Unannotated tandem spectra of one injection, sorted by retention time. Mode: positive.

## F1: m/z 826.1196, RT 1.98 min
622.030:100;188.071:34;205.097:11;623.033:10;146.061:4;189.076:3

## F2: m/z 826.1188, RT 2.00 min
622.029:100;188.071:36;205.097:12;623.031:9;189.074:6;146.060:3

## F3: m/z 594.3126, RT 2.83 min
245.114:100;583.323:26;342.182:25;455.267:25;86.097:12;307.166:12;
584.324:10;427.267:8;279.169:7;120.081:7;246.116:7;456.268:6;
209.091:5;101.072:5;317.145:5;84.044:5;555.334:4;325.177:4;
216.126:4;195.113:3;428.276:3;472.292:3;343.187:3;148.061:3;
242.150:3;247.121:3

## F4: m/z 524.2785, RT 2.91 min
425.209:100;171.149:93;376.684:55;425.711:51;199.144:29;508.238:21;
377.185:17;426.214:13;172.152:12;245.130:10;486.271:10;217.134:8;
509.248:8;395.157:7;167.117:6;86.097:6;195.113:6;426.714:6;
377.683:6;98.060:5;136.078:5;342.175:5;487.275:5;494.269:5;
126.055:4;169.133:4;120.082:4;480.260:4

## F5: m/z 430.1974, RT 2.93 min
380.663:100;430.199:48;381.165:44;310.160:36;316.142:22;381.668:10;
296.161:8;317.140:8;407.193:7;365.674:6;309.142:6;371.660:6;
287.155:5;248.112:5;342.132:5;423.188:5;251.129:5;260.133:4;
118.085:4;98.058:4;382.659:4;86.098:4;84.045:4;303.138:4;
281.144:4;289.154:4;199.180:4;261.131:4

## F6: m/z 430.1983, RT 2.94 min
380.665:100;381.167:45;430.198:43;316.146:38;86.097:30;310.163:22;
287.154:18;98.060:18;330.138:17;423.190:16;407.202:14;381.662:14;
188.069:13;338.167:13;343.177:12;317.139:11;84.047:10;195.074:10;
120.078:9;199.178:9;129.104:9;141.102:9;260.134:8;270.134:8;
287.105:8;170.060:8;183.118:8;308.112:8

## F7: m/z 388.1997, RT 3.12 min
171.149:100;368.673:90;361.662:61;297.145:57;384.665:43;369.170:33;
177.103:32;360.162:26;199.144:25;360.674:24;320.147:23;362.160:17;
367.166:17;345.665:16;347.177:14

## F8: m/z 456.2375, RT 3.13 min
136.077:100;235.145:38;217.132:10;383.226:9;137.078:8;86.097:7;
292.127:7;229.153:6;293.131:5;247.121:5;120.080:5;325.177:5;
354.186:4;183.112:4;408.159:4;264.127:4;368.173:4;379.961:4;
121.088:4;373.181:4;400.847:4;321.194:4;383.167:4;393.194:4;
411.192:4;147.049:4;266.095:3;291.108:3

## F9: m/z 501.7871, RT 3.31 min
229.155:100;185.166:54;136.077:39;213.161:36;383.228:31;86.096:30;
155.083:26;217.136:23;286.175:19;246.137:19;233.129:18;268.184:13;
245.125:13;120.082:11;384.233:11;400.206:11;183.150:11;263.136:10;
137.082:10;371.210:10;186.166:10;342.176:9;358.206:9;417.721:9;
261.131:9;230.152:8;287.215:8;399.198:8

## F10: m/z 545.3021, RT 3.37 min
383.230:100;229.155:91;173.128:66;201.125:41;286.179:32;245.127:29;
120.080:23;116.069:23;217.137:20;300.195:18;234.134:16;454.202:15;
211.110:14;233.124:13;202.127:12;215.137:12;436.176:12;384.231:11;
425.198:10;135.016:9;261.125:9;137.080:9;366.109:9;434.502:9;
141.098:8;235.137:8;440.224:8;244.132:8

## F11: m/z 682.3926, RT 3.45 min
360.190:100;263.143:44;361.193:40;296.190:27;115.087:27;129.104:27;
340.161:25;635.353:24;453.240:23;409.247:22;136.077:19;401.462:19;
212.103:18;679.373:17;126.056:16;459.260:16;622.041:16;429.732:16;
244.113:16;173.126:15;338.687:15;672.090:15;661.842:14;615.621:14;
98.062:14;252.091:14;644.248:14;227.113:14

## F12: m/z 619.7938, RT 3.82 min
540.006:100;477.989:46;558.015:31;475.993:30;331.952:15;455.986:14;
393.972:14;415.969:13;413.978:12;351.957:11;289.941:8;541.012:7;
288.929:7;391.977:6;395.966:6;287.947:5;291.942:5;373.967:5;
290.927:5;309.951:5;411.974:4;125.992:4;84.082:4;559.023:4;
349.966:4;495.994:4;494.000:4;457.978:4

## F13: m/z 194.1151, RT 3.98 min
135.043:100;107.050:19;102.950:10;162.953:9;95.934:9;98.975:9;
112.992:7;180.917:7;136.930:7;105.068:6;138.055:6;120.952:6;
91.056:6;133.003:6;191.970:6;131.004:5

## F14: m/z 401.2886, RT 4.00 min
401.287:100;204.891:13;115.963:13;133.975:12;84.081:8;122.025:8;
233.033:8;275.925:8;154.021:8;112.075:8;287.134:7;222.006:7;
332.937:6;181.072:6;256.943:6;228.121:6;212.946:6;224.927:6;
135.009:5;242.947:5;291.150:5;144.928:5;245.772:4;284.885:4;
370.927:3

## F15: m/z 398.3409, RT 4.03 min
398.341:100;240.908:15;256.967:11;289.979:9;256.895:8;251.066:8;
273.101:8;367.259:7;288.855:7;220.990:7;266.955:7;91.045:7;
259.066:7;119.047:6;378.218:6;204.980:6;228.964:6;176.923:6;
243.092:6;283.963:6;261.086:6;396.315:6;251.969:6;223.124:6;
155.974:5;303.149:5;84.081:5;113.961:5

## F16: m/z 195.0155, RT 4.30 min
135.044:100;107.046:11;131.006:9;110.074:6;108.054:6;83.052:5;
142.945:4;148.070:4;148.112:4;134.974:3

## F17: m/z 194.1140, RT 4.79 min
107.049:100;135.045:76;136.052:18;164.976:9;141.949:9;180.896:8;
98.972:8;139.073:7;98.064:7;118.942:7;84.963:7;124.094:7;
79.052:6;135.087:6;151.034:6;122.995:6;105.068:5;134.995:5;
136.934:4;136.098:4;145.118:4

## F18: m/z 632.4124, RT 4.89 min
355.264:100;465.253:26;356.268:25;373.273:22;447.241:15;431.278:12;
466.255:7;374.276:7;483.264:7;337.255:5;448.246:4;357.268:4

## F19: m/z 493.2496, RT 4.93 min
465.251:100;447.241:89;466.256:50;448.246:26;431.280:22;429.230:21;
483.259:18;412.229:17;456.752:16;453.259:11;355.257:10;456.245:10;
449.247:10;411.214:9;417.250:8;437.246:8;275.089:7;454.256:6;
247.109:6;458.253:6;475.204:6;435.242:6;491.221:6;278.130:6;
479.172:6;289.088:6;263.163:6;420.724:6

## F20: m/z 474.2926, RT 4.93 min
431.276:100;355.266:90;465.247:42;447.242:38;356.265:29;466.251:17;
467.249:11;449.275:10;432.278:9;429.239:7;433.292:7;199.158:7;
213.164:7;245.156:7;147.116:6;373.276:6;310.162:5;372.672:5;
405.073:5;417.248:5;453.267:5;327.086:5;451.315:5;81.073:5;
275.206:5;448.231:5;236.176:4;284.816:4

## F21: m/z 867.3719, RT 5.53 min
453.170:100;454.171:35;455.168:12;226.955:5;334.132:5;106.066:5;
437.193:5;752.383:4;281.002:4;594.778:4;822.943:4;737.957:4;
189.048:4;275.012:4;376.424:3;104.996:3;211.105:3;597.798:3;
479.956:3;521.132:3;775.017:3

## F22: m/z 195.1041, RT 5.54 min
135.044:100;107.050:29;136.048:21;179.054:13;149.062:11;98.060:10;
124.113:9;168.064:7;195.106:7;112.991:6;108.055:6;95.048:5;
172.955:5;122.057:5;97.991:5

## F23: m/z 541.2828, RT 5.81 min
435.251:100;453.257:47;436.248:22;495.272:12;454.267:10;176.127:8;
371.189:8;482.325:8;496.270:8;277.050:8;428.195:7;473.289:7;
471.239:7;200.956:7;365.173:7;334.835:6;218.977:6;237.116:6;
247.168:6;437.254:6;94.065:6;355.261:6;242.949:6;326.045:5;
459.341:5;323.155:5;467.266:5;166.982:5

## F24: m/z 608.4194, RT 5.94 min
357.279:100;358.282:30;449.256:27;431.247:17;467.269:14;450.263:7;
359.286:5;432.250:5;221.156:5;339.267:4;412.276:4;403.267:4;
468.268:4;243.211:3;394.261:3;275.203:3

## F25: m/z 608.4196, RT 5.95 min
357.279:100;358.283:30;449.257:26;431.246:16;467.268:14;450.261:7;
339.270:6;468.273:5;359.283:5;432.248:4;394.264:4;221.155:4;
412.271:3;247.170:3

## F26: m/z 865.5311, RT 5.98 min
473.241:100;474.245:43;437.262:22;80.947:22;475.240:19;438.270:11;
669.365:10;413.287:9;715.137:8;307.097:8;735.068:8;474.309:8;
678.859:7;823.534:7;697.946:7;82.944:6;383.100:6;660.079:6;
863.086:6;477.245:5;829.554:5;476.234:5;841.992:5;751.396:5;
440.286:5;469.982:5;473.693:5;600.159:5

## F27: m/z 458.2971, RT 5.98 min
415.284:100;433.289:19;416.288:19;357.279:10;449.257:8;437.271:6;
434.295:6;431.249:5;450.249:5;404.492:4;417.291:4;248.172:4;
97.069:4;202.169:3;415.183:3;275.206:3;253.146:3;183.140:3;
231.215:3;105.071:3

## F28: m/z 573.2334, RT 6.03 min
437.260:100;438.273:40;506.252:14;437.198:14;525.293:14;308.959:14;
323.167:12;571.206:12;274.889:12;357.279:11;390.153:10;497.217:10;
525.227:10;505.238:9;457.262:9;554.500:9;528.169:9;433.278:8;
493.029:8;450.249:8;491.277:8;401.121:8;489.224:8;511.198:7;
299.022:7;432.254:6;434.306:5

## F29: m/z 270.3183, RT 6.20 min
270.316:100;186.224:15;197.117:10;253.095:9;185.205:8;254.108:8;
230.995:8;218.871:7;120.968:7;135.114:7;81.069:6;83.085:6

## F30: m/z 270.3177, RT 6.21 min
186.224:100;184.208:43;100.115:33;211.098:29;153.096:26;263.100:25;
217.059:23;232.945:23;83.046:19;252.137:19;109.057:17;256.277:16;
102.126:13;243.163:13

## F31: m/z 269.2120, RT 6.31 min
186.221:100;121.090:74;125.029:74;187.223:71;179.005:70;222.137:67;
226.188:63;83.085:58;214.785:55;184.205:54;211.029:53;124.053:51;
148.085:43;253.082:43;133.059:39;178.896:37;109.063:36;212.082:28

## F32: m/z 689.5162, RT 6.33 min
689.514:100;90.976:13;200.940:10;401.242:8;237.110:7;82.949:7;
500.857:7;327.134:6;208.016:6;282.885:6;355.255:6;555.271:6;
645.212:6;645.002:6;357.281:6;466.829:6;281.124:5;369.006:5;
357.119:5;216.921:5;674.496:5;550.971:5;605.010:5;242.846:4;
606.832:4;637.519:4;649.549:4;330.942:4

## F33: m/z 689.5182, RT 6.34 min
689.509:100;200.957:26;226.946:25;353.159:16;360.330:15;137.060:14;
147.004:13;264.920:13;600.181:13;437.180:12;362.322:12;493.216:11;
355.267:11;646.939:10;341.205:10;232.907:9;495.208:9;513.034:9;
588.070:9;649.181:9;500.019:9;482.881:9;354.894:8;566.289:8;
549.147:8;280.900:7;308.932:7;547.108:7

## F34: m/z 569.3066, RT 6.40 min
435.247:100;436.254:41;453.263:22;523.302:12;501.314:5;184.076:5;
226.953:4;184.888:4;413.257:4;436.209:3;360.336:3

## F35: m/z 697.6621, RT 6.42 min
360.328:100;361.330:33;357.161:14;430.862:13;152.060:12;314.206:9;
663.190:9;195.105:8;288.840:8;446.943:8;286.987:8;373.278:8;
351.050:8;501.311:8;651.501:7;201.961:7;374.288:7;543.065:6;
95.049:6;282.199:6;478.493:6;395.170:6;475.918:6;313.161:6;
435.242:6;479.234:5;646.326:5;346.781:5

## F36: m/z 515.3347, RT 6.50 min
413.267:100;515.334:91;414.272:29;431.274:12;432.284:4;415.272:3

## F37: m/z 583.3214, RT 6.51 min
435.250:100;436.251:33;453.262:24;537.316:14;454.266:9;538.323:5;
515.336:4;208.054:4;332.844:4;355.242:3;128.951:3;564.490:3;
200.950:3;245.126:3

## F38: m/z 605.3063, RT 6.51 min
435.250:100;436.250:59;200.952:41;537.313:31;262.752:16;605.302:12;
83.087:9;248.895:9;269.208:8;192.923:8;538.344:8;262.864:8;
305.133:8;549.042:8;506.256:7;563.246:7;566.952:7;409.475:7;
436.700:7;489.274:7;453.257:6;443.705:6;111.061:6;193.121:6;
310.930:6;393.164:5;435.193:5;539.321:5

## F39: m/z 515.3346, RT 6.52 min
413.267:100;515.334:87;414.269:29;431.276:12;415.269:3;432.286:3

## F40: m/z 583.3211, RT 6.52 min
435.249:100;436.255:26;537.317:25;453.258:25;454.261:13;538.319:12;
515.333:11;476.273:6;302.868:4;438.999:4;558.014:4;416.946:4;
516.354:4;438.261:4;311.298:4;158.969:4;218.156:4;128.953:3;
242.950:3;418.229:3

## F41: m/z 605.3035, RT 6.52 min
435.250:100;200.951:35;436.251:21;537.323:20;453.253:14;159.048:9;
605.303:8;419.250:8;587.201:6;336.313:6;429.080:6;244.848:6;
437.261:6;549.315:6;174.944:5;241.077:5;265.220:5;147.041:5;
409.815:5;541.330:5;340.113:5;461.218:5;355.996:5;404.918:4;
415.262:4;165.048:4;264.928:4;438.249:4

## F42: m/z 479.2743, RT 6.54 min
419.256:100;420.254:40;479.267:13;186.137:4;178.098:4;401.253:4;
419.205:4;476.295:3;420.376:3;277.165:3

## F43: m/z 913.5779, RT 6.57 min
479.275:100;419.253:53;480.277:26;420.256:13;481.281:7;457.293:3

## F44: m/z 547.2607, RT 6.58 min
419.253:100;420.258:22;479.278:16;480.286:7;370.355:5;184.121:4;
407.298:4;254.257:4;252.878:4;422.260:4;475.428:3;482.290:3;
195.143:3;422.705:3;466.217:3;544.204:3;129.059:3;411.257:3

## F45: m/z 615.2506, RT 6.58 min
419.253:100;420.257:29;479.269:27;90.975:13;547.261:11;194.091:8;
325.021:8;613.342:8;421.266:8;328.143:7;343.130:7;197.052:7;
243.097:7;572.148:6;158.965:6;480.258:6;281.134:6;227.151:6;
378.247:6;437.252:6;401.247:6;387.159:6;277.123:5;557.183:5;
613.411:5;304.846:5;438.254:5;463.121:5

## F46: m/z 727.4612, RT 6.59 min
727.459:100;419.252:22;209.095:10;91.981:9;247.170:8;385.035:7;
611.521:7;479.273:7;654.292:6;293.040:6;487.291:5;206.036:5;
184.895:5;251.068:5;357.285:5;154.057:5;200.954:5;211.145:5;
230.953:5;262.194:5;660.284:4;456.839:4;248.886:4;521.239:4;
590.233:4;591.271:4;388.859:4;615.157:4

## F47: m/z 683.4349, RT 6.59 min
683.433:100;479.274:19;419.252:14;548.261:8;184.889:7;581.150:5;
420.257:5;641.166:5;409.068:5;271.141:4;615.263:4;608.031:4;
295.855:4;517.065:4;216.917:4;375.080:3;481.280:3;524.861:3;
247.072:3;262.824:3;229.045:3;457.287:3;416.786:3;451.288:3;
514.457:3;226.954:3;627.547:3;502.778:2

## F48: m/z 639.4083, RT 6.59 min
639.406:100;583.325:8;301.184:8;551.333:7;87.047:7;414.262:6;
555.305:6;581.188:6;378.211:6;190.929:6;128.047:6;431.273:5;
325.034:5;592.812:5;205.202:5;232.910:5;311.287:5;327.101:5;
246.109:5;283.271:5;200.951:5;410.336:5;440.731:5;560.914:4;
636.489:4;637.445:4;320.864:4;636.438:4

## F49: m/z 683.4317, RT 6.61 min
683.433:100;419.258:24;420.255:21;480.264:13;378.918:11;417.241:9;
479.303:9;200.948:8;355.039:8;434.002:7;456.990:7;104.106:7;
420.904:6;128.952:6;299.061:6;681.448:6;198.975:5;225.045:5;
482.051:5;341.920:5;527.105:5;616.261:5;303.136:5;355.264:5;
336.184:5;226.052:5;226.954:5;451.123:4

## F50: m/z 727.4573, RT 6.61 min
727.459:100;320.871:30;226.952:22;591.186:17;481.199:15;342.797:14;
265.915:13;213.161:12;608.487:12;388.857:12;472.901:12;348.892:11;
323.044:11;241.004:10;352.931:10;695.224:9;384.854:8;459.299:8;
351.170:8;586.778:8;423.235:8;270.887:7;621.220:7;647.349:7;
514.893:7;497.272:7;467.359:7;524.808:7

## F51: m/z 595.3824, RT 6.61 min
595.380:100;252.877:10;457.297:7;199.090:6;158.965:6;397.261:6;
184.890:5;337.118:5;509.275:4;90.977:4;226.958:4;257.133:4;
409.123:4;320.864:4;375.200:3;139.077:3;335.220:3;458.282:3;
200.955:3;360.874:3;562.359:3;260.116:3;562.401:3;410.759:3;
419.251:2;481.280:2;459.304:2;322.991:2

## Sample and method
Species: Catabacter hongkongensis
Mass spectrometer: maXis
Strain: Catabacter hongkongensis AB8_9
Extract: methanol
Method: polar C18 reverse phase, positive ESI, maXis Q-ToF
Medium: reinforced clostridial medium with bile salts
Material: bacterial culture
Time: 72 h anaerobic incubation
Project: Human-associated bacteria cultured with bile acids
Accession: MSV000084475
